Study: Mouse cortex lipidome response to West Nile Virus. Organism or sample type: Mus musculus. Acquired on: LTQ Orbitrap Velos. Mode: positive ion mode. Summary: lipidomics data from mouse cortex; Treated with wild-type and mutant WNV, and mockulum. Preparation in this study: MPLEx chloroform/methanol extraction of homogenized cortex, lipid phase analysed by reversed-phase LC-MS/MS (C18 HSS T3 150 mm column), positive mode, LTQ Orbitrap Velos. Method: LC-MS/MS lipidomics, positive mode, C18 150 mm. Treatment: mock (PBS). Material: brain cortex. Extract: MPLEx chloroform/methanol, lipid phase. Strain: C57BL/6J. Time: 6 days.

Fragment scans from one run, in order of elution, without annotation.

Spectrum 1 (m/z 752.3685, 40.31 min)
184.0399 63
337.2650 7
341.2891 7
361.3505 10
369.2863 8
392.4052 18
393.4220 18
471.4744 10
473.3480 16
510.4468 7
564.6602 8
568.3003 20
602.3315 9
610.6077 36
611.5941 46
619.3793 9
653.5658 100
654.6736 40
665.3671 13
666.9575 17
668.2065 9
689.4487 12
691.4629 9
692.2909 9
693.8300 12
722.6472 17
733.5686 23
734.5996 8

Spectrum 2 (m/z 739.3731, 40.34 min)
183.9841 20
239.1375 19
341.3908 27
368.0629 29
375.2047 54
419.4497 18
597.8446 100
598.6178 99
615.5639 23
618.2754 18
627.3519 21
637.5690 24
640.5527 41
641.6386 20
654.1859 32
656.4563 22
657.6246 26
675.6890 26
676.3749 18
679.2023 31
680.6135 21
681.2716 27
694.3608 93
700.8350 22
710.2655 45
720.6880 81
721.4380 85
730.4922 32

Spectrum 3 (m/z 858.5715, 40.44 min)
207.9818 12
402.2410 5
651.5598 13
672.7035 4
673.6223 100
760.6827 11
771.5708 49
773.5614 2
840.5233 3

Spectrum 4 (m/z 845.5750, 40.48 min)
120.9788 4
184.0728 30
190.9790 4
217.1585 18
219.1737 100
304.9001 5
346.1750 10
349.1741 5
376.2385 4
395.1837 7
509.7274 4
624.0777 5

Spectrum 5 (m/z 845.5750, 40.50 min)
203.0891 4
217.1742 8
219.0868 39
228.2619 3
346.1257 27
459.2426 3
460.3012 7
505.3253 4
506.3869 12
507.2566 10
509.2086 3
564.3802 100
576.2615 28
627.3174 3
632.2866 67
660.6423 13
686.8801 3
688.3943 8
704.6195 5
722.6519 3
726.4392 6
758.6946 3
782.3944 13
785.7822 6
786.4913 6
802.5333 4
803.5901 3
827.4818 16

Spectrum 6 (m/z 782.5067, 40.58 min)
184.0730 11
219.1738 100
260.1638 48
303.1696 21
346.1753 30

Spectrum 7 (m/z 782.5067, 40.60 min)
219.0788 6
260.1027 39
303.0915 9
346.1111 39
564.3177 100
564.9395 3
641.6698 2
723.4767 3

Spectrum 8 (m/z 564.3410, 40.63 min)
219.1739 100
260.1639 32
346.1754 28

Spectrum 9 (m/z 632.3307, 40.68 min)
163.1041 100
175.0667 7
201.1227 10
264.2969 10
265.2739 15
285.3574 9
321.1039 6
346.3256 9
349.1206 13
419.3295 14
441.3160 8
447.7012 23
461.8845 8
464.1706 28
485.5275 6
496.4352 14
520.1712 34
545.4599 20
546.8235 18
570.1240 8
572.3243 16
573.8693 13
575.6486 12
576.2938 96
591.2332 8
596.6271 7
614.0519 8
614.6522 47

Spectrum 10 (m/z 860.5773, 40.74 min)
120.9655 18
125.0253 6
149.8542 6
164.9252 7
171.8516 7
174.9542 6
207.9976 100
224.2049 6
229.7673 7
262.1119 7
288.1727 5
364.2056 7
509.2095 13
510.2113 10
511.2143 14
535.1663 7
572.0269 6
648.7181 7
653.5414 9
675.5208 30
773.4963 16
818.0873 6

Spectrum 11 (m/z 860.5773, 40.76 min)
207.9720 9
495.0645 2
511.3310 5
522.2657 3
531.1523 2
651.4634 7
653.6841 19
661.9882 3
673.7141 18
674.6450 10
675.5354 100
719.6163 4
720.4951 5
741.3676 3
762.5433 9
773.5565 30
775.2732 3
778.5580 2
797.7883 4
800.4154 6
816.4254 3
817.6973 4
842.2965 5
843.6979 3
851.7769 2

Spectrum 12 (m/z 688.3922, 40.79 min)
184.9992 13
241.8473 21
255.7855 13
325.2389 20
356.0687 13
402.4505 15
406.3175 26
432.1321 30
433.0108 42
470.2764 17
482.1154 13
498.0217 18
515.7799 24
564.3694 32
565.4720 32
586.6768 29
588.3730 16
593.9559 21
595.1693 41
603.0491 55
603.9987 34
614.5330 24
625.7859 47
626.7865 42
628.3970 53
644.2728 76
669.8295 38
670.7620 100

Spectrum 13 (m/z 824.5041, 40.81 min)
164.0064 7
184.0729 20
219.1737 8
220.1770 6
241.1550 2
242.1586 1
245.1506 2
294.3148 1
325.1512 3
326.1545 3
368.1572 11
369.1601 12
370.1629 4
371.1761 1
383.1757 3
386.1671 6
387.1707 7
388.1722 3
586.3247 4
587.3276 15
588.3300 18
602.3516 2
603.3500 3
605.3372 5
606.3408 7
767.4393 4
768.4430 6
824.5062 100

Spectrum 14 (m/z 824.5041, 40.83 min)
184.0436 7
270.0708 4
325.1545 6
326.1284 4
368.1136 17
369.1202 25
370.1651 9
382.1758 6
383.2175 5
384.2107 5
386.2130 13
387.1033 14
388.1805 8
392.2709 5
586.3831 21
587.3370 83
588.3375 100
589.4511 7
590.3746 7
603.3405 4
604.3881 9
605.3265 34
606.3287 52
765.4874 8
767.4490 12
768.4117 60
769.2797 5
806.5256 18

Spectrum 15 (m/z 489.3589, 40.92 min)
206.0712 4
208.0404 7
350.3152 37
351.2946 4
388.2789 7
406.2681 24
407.3045 3
436.3876 2
471.3438 59
472.3218 100
473.3137 19

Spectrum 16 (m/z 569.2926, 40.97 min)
345.0435 17
401.1061 67
457.1685 100
513.2305 2

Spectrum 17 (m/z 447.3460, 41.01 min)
85.1015 5
99.1386 7
108.9977 4
141.0965 26
148.9147 5
183.1601 9
208.2182 11
279.1862 4
289.2180 33
296.1736 5
306.2705 6
307.1121 23
335.3295 4
346.2614 5
359.2346 7
363.0206 9
364.2667 36
365.3151 4
373.3227 7
379.2729 5
381.7307 4
389.1452 7
402.1831 5
429.3322 52
430.3844 63
431.2220 13
432.2347 11
447.3493 100

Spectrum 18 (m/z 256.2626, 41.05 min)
98.1243 4
102.1079 39
114.1145 5
116.0616 6
130.1746 12
137.1748 27
144.1539 39
161.1980 9
166.0954 7
167.2094 8
170.9651 5
177.1859 11
180.9651 13
186.1424 48
196.2115 48
198.2065 20
199.1665 21
200.1535 15
209.0051 9
218.2544 8
221.1494 31
224.1143 8
238.2627 100
239.1701 97

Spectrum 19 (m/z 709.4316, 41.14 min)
204.1538 21
264.2315 23
311.3537 34
351.1677 24
441.3659 29
452.5106 30
478.1593 28
483.1224 25
492.5518 23
507.9881 26
571.5537 48
576.5529 27
578.3915 19
589.6788 100
597.5522 19
611.5471 73
613.1038 21
623.9801 46
627.2959 37
628.6406 21
631.5338 21
645.7338 28
664.5220 21
665.3300 30
672.4419 20
690.5178 47
691.6016 32
692.5367 25

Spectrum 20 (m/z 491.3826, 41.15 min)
113.9086 3
142.0228 4
146.9393 2
170.0966 7
181.0593 14
184.1110 4
193.0576 6
208.0698 22
210.0856 20
222.0857 9
235.0811 4
241.1555 2
259.1312 3
342.8836 3
346.7486 3
350.3411 53
351.3416 4
352.3456 3
382.7370 3
390.2727 13
407.2920 6
408.2840 100
419.4944 3
473.3477 69
474.3309 80

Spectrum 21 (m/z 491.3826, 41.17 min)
170.0217 2
208.0627 5
210.1133 7
294.1797 2
350.3206 24
352.3943 5
390.2561 10
408.2461 28
436.4594 3
445.4487 8
446.3029 45
473.3572 92
474.3140 100
475.2111 3

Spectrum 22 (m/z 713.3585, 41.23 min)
289.3326 8
361.3162 10
373.2126 10
424.3590 14
443.3600 15
457.3936 11
458.3717 17
494.3884 10
495.4138 12
541.4266 8
549.7277 14
577.4778 10
579.7890 9
589.7307 9
598.5740 11
614.5287 10
615.5006 31
618.3824 9
625.2966 9
629.1749 17
650.3108 100
652.6478 13
668.4539 9
677.7704 8
681.1056 26
691.5518 18
695.5212 37
696.5592 25

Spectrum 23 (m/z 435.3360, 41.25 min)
85.0699 5
99.0840 8
127.1543 10
128.1167 8
141.0767 10
142.1049 12
154.1463 5
171.1539 12
208.9705 3
210.9208 14
225.1333 15
274.9127 4
276.0857 24
277.1338 12
289.1960 6
290.2314 14
291.1238 13
294.1313 4
295.1875 5
308.1247 4
309.2201 10
320.8408 31
321.9471 5
322.8730 100
324.0107 10
324.8768 34
417.3140 13
418.3450 13

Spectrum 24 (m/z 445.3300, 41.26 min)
97.9873 3
149.0229 64
149.0448 9
154.0416 7
167.0334 5
170.0959 10
206.0731 22
306.3187 5
321.7880 4
341.0165 21
359.0280 32
362.2602 39
428.3083 47
445.3351 100

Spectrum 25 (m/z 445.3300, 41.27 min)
97.1259 4
139.1684 38
141.1248 11
167.0079 5
170.1091 8
204.1697 3
206.1852 9
287.1134 19
289.1718 17
305.3344 5
307.1446 49
313.3159 3
329.1807 4
333.0931 2
341.1092 4
342.2348 3
362.3824 31
363.3482 2
371.3495 9
385.2928 3
387.1603 10
389.1879 9
403.2991 4
409.4138 9
427.5098 35
428.3626 100
429.0857 24
430.1964 3

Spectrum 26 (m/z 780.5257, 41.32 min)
184.1023 12
390.2066 12
443.0279 8
458.2643 9
468.3435 7
488.4623 11
496.4317 7
517.5286 11
541.8501 8
562.5356 10
590.3909 10
621.4875 7
639.5585 100
651.6337 12
660.2709 6
664.3677 14
682.7025 20
715.8617 9
717.6160 8
719.7366 8
720.5845 16
721.7300 7
723.3997 7
724.5741 8
737.6743 34
762.5759 28
763.4368 9
771.9116 19

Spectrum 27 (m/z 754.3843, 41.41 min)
183.9983 12
185.2400 9
220.1050 6
309.1840 6
379.3703 9
389.2050 7
545.6137 9
551.6508 8
581.6315 5
633.7253 10
634.6582 8
655.6636 100
656.6344 13
667.4397 12
669.3317 12
672.7820 11
690.7051 6
694.7480 19
695.5050 26
698.5507 7
710.5060 17
721.0956 6
725.9146 12
735.7225 30
736.7809 45
737.5736 6
746.1482 6
751.8541 6

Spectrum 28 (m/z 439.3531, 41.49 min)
142.0865 12
212.9367 7
221.1227 14
248.9894 10
253.1507 10
264.1598 11
265.1523 17
295.1964 11
304.3145 7
306.3551 10
307.2397 14
308.2784 13
324.8803 33
326.9550 31
339.3396 9
354.2371 17
365.2422 15
367.1457 12
378.4618 7
379.1899 19
383.1076 29
385.4467 9
393.4001 14
408.8405 11
421.4438 100
422.4072 38
423.3159 8
430.7207 14

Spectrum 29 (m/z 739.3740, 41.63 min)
184.1840 33
291.1818 18
299.1000 18
337.3955 25
426.3562 26
439.1776 16
452.7668 18
548.3687 26
585.5784 33
593.4525 21
598.5414 17
619.6707 51
640.9560 49
641.7082 27
650.9690 18
678.5527 18
679.5195 17
680.4326 60
681.1465 27
687.3152 20
694.4109 74
695.6068 61
708.3102 27
711.2903 43
716.6605 22
720.7280 40
721.6460 100
722.5690 38

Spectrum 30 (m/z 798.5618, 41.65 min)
184.0226 17
184.9912 2
496.5564 6
674.3682 2
739.7007 5
755.4197 9
780.5225 100
781.3403 3

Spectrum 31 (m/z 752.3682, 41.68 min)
184.0477 14
253.0260 4
255.2419 5
263.0898 4
381.2292 6
386.3881 5
417.4080 4
479.3680 5
497.3713 12
500.2357 4
533.4196 4
605.3442 6
610.6309 18
611.5400 14
631.6335 5
635.5545 4
653.6031 100
654.5092 26
664.6472 4
667.4672 5
670.7122 5
691.4805 25
713.9320 4
722.4695 7
733.5255 17
734.5656 14
735.5665 5
742.6572 4

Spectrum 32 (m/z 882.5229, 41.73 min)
664.4348 2
675.6169 2
696.4546 3
697.5421 100
784.6161 6
794.5621 3
795.5642 18
824.6038 15
882.5171 5

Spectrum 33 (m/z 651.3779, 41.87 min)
159.0765 4
184.1091 4
199.1065 4
203.0686 2
215.1367 5
267.2064 3
270.2276 3
271.1814 4
283.3240 2
297.1749 3
306.1796 3
333.2885 2
363.4050 6
364.3147 8
365.2040 2
372.3011 4
506.9291 2
525.9993 5
539.2363 18
557.4292 3
559.1443 4
565.9745 7
591.7245 2
593.6996 3
595.2214 100
608.1616 2
615.6685 2
633.4810 5

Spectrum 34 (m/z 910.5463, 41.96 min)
386.3153 5
494.4167 2
626.5835 2
649.4730 2
650.6002 40
668.4414 4
723.5918 8
724.7068 17
725.5289 100
812.6403 9
823.4597 16
824.9993 3
825.7468 7
828.2574 3
829.0745 2
852.6464 4
874.4032 2
878.8951 3
880.4276 2
892.3782 7

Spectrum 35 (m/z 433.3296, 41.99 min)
99.1276 10
127.0356 42
141.0575 51
149.0262 16
208.9623 3
210.9304 5
275.0230 100
287.9926 4
289.1051 95
293.1297 12
307.2138 10
318.9455 3
320.8665 29
322.1148 2
322.9241 27
415.3899 2

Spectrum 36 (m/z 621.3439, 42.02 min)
161.0605 4
173.0257 3
224.9917 16
228.9957 7
239.0338 16
281.1022 4
285.1670 2
295.0797 4
337.1712 15
351.1912 4
415.1773 100
433.1369 3
565.2917 23

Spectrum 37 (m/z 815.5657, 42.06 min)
107.0053 14
115.0779 16
124.9384 25
165.9650 16
184.0725 43
198.9737 48
277.8420 17
278.3499 14
311.1553 13
434.8700 14
465.2339 100
487.2172 83
497.5552 17
509.2036 96
510.2040 27
531.1846 21
543.4242 16
700.2992 16
706.5688 16
717.4875 25
808.2212 16

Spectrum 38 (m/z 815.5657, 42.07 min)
198.9244 17
368.2455 8
437.2401 7
465.2135 100
482.1914 8
485.1743 11
531.1538 9
535.4055 14
549.2910 6
575.2289 6
659.4665 10
661.4050 10
674.5553 26
690.2375 7
691.5283 8
692.6094 7
717.5101 54
727.4137 6
729.0819 8
730.4241 14
739.3295 9
754.5200 8
772.5977 30
797.5298 34
798.5222 7
806.6854 15
810.0243 8
813.3712 6

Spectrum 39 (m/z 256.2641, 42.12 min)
116.1321 8
126.1007 3
135.1092 9
140.0649 4
151.9264 7
158.1951 8
164.0225 4
165.0461 2
170.9432 6
178.9170 12
198.1446 5
210.1513 20
210.9612 4
214.0906 16
215.8943 2
221.0605 10
236.1214 4
238.2555 100
239.0577 67

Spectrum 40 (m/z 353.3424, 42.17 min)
123.1372 3
151.1380 5
155.1698 5
164.9718 5
177.1722 4
210.2608 6
217.2428 4
218.9396 6
221.1508 3
235.1633 9
239.0715 9
249.0328 4
258.8654 4
261.2590 5
263.2060 3
265.1421 5
274.0856 3
279.2447 6
283.2727 13
285.3217 100
293.2012 15
299.3229 23
307.3393 11
309.2931 11
310.9425 4
317.2749 32
325.2431 11
335.2628 39

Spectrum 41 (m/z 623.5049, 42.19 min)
131.0151 7
142.9931 7
145.0414 6
156.9433 9
159.0244 7
168.9489 9
171.0825 8
173.0571 5
183.0680 9
185.1247 10
187.1213 6
195.0595 5
197.0940 9
199.0774 6
201.1241 7
211.1405 11
213.1454 8
223.1543 8
225.1169 9
239.1115 20
293.2187 17
297.2045 8
311.1905 8
313.2169 100
339.3084 6
367.1846 32
567.3911 7
623.4979 46

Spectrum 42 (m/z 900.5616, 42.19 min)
91.9096 5
165.1526 6
207.8817 5
280.2640 15
327.0422 5
365.2149 5
386.4561 5
388.1324 6
394.1124 6
400.2828 6
428.5053 6
429.9120 6
485.2052 16
509.2040 22
534.9429 6
558.0192 6
813.4396 100

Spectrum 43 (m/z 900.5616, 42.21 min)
640.9319 6
700.5447 2
715.7396 4
735.3794 2
737.5107 2
813.5018 100
814.4308 11
815.6002 6
816.2991 3
842.4088 4
857.3521 4
866.2299 2
880.2216 3
881.7415 4
882.6704 5
883.6400 2
884.6664 3

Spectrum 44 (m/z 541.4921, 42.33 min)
201.1337 12
269.2571 6
271.1553 6
295.1212 8
313.3194 10
338.2388 8
356.2657 5
382.4390 7
400.2307 8
451.4939 8
454.8333 10
456.3615 6
461.1819 6
463.5313 6
467.5502 8
469.2530 6
473.4373 9
477.4557 5
478.5853 12
481.3819 13
483.2927 24
485.0614 11
495.3700 16
496.4131 35
505.5171 6
523.3763 43
524.2979 100
532.2039 11

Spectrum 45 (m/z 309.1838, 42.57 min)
97.0927 5
111.1241 4
117.0598 4
126.9936 4
140.9478 7
171.0838 6
175.1058 9
178.1498 9
179.0630 9
193.1523 8
198.0409 17
199.1537 7
211.8373 9
220.9593 5
225.1698 6
229.1473 4
235.1748 6
249.2629 12
251.2501 13
252.7203 9
265.2757 12
267.1059 21
268.0040 7
280.1656 14
291.3306 100
292.2821 11
293.0473 7
295.0187 75

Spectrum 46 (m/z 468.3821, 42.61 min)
171.0586 4
309.2249 28
311.1300 9
329.1558 100
365.2143 54
366.7446 6
367.3459 25
422.7365 3
423.4012 6
450.4244 9
451.3964 4

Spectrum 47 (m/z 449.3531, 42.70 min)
85.1012 23
99.1008 17
125.0579 10
141.1433 69
142.0718 72
143.1663 10
148.9912 14
168.1204 6
179.2215 6
193.0469 9
289.1411 29
290.1060 53
291.2079 57
307.2273 21
308.1838 82
309.1733 100
337.2454 10
347.3702 11
389.2794 8
391.2304 8
393.4861 8
403.2749 15
404.2283 17
407.3948 8
413.3951 12
431.3284 46
432.4015 13
433.1918 6

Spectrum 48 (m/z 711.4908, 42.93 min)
109.1019 3
119.0853 19
121.1009 3
131.0877 3
155.0100 5
209.0342 2
250.2523 10
251.2558 10
251.8627 3
262.2524 83
263.2557 100
264.2573 26
265.2753 4
266.2788 4
280.2626 7
281.2655 6
285.0529 3
302.9432 3
308.2119 3
339.1983 2
421.7370 3
445.8579 3
532.5338 3
547.3442 3
548.5408 3
583.0514 3
585.0568 2
637.1758 2

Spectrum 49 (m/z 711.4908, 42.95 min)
262.1830 36
263.1589 48
264.2545 25
311.3417 4
337.2686 4
423.4054 5
471.4440 6
501.5236 5
511.4083 8
512.6023 5
528.5307 20
529.5842 56
530.5652 100
531.4832 26
532.5210 16
546.6510 8
547.5801 26
548.6313 42
549.4443 6
575.7315 4
591.6174 17
611.0325 5
613.5903 34
626.0347 6
637.3472 4
689.3877 4
693.5868 20
694.4098 24

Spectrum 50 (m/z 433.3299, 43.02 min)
98.9841 100
149.0230 37
208.0691 6
208.9526 13
210.9496 18
350.2414 9
416.2890 10

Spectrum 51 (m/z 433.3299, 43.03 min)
99.1369 3
127.0920 15
141.0614 15
148.9844 16
208.9404 8
210.9193 7
212.9543 2
275.0743 37
289.0449 43
293.1874 5
307.2433 6
318.9148 9
320.8754 100
321.8821 3
322.9189 65
323.8276 2
350.2412 7
415.4961 9
416.3946 11
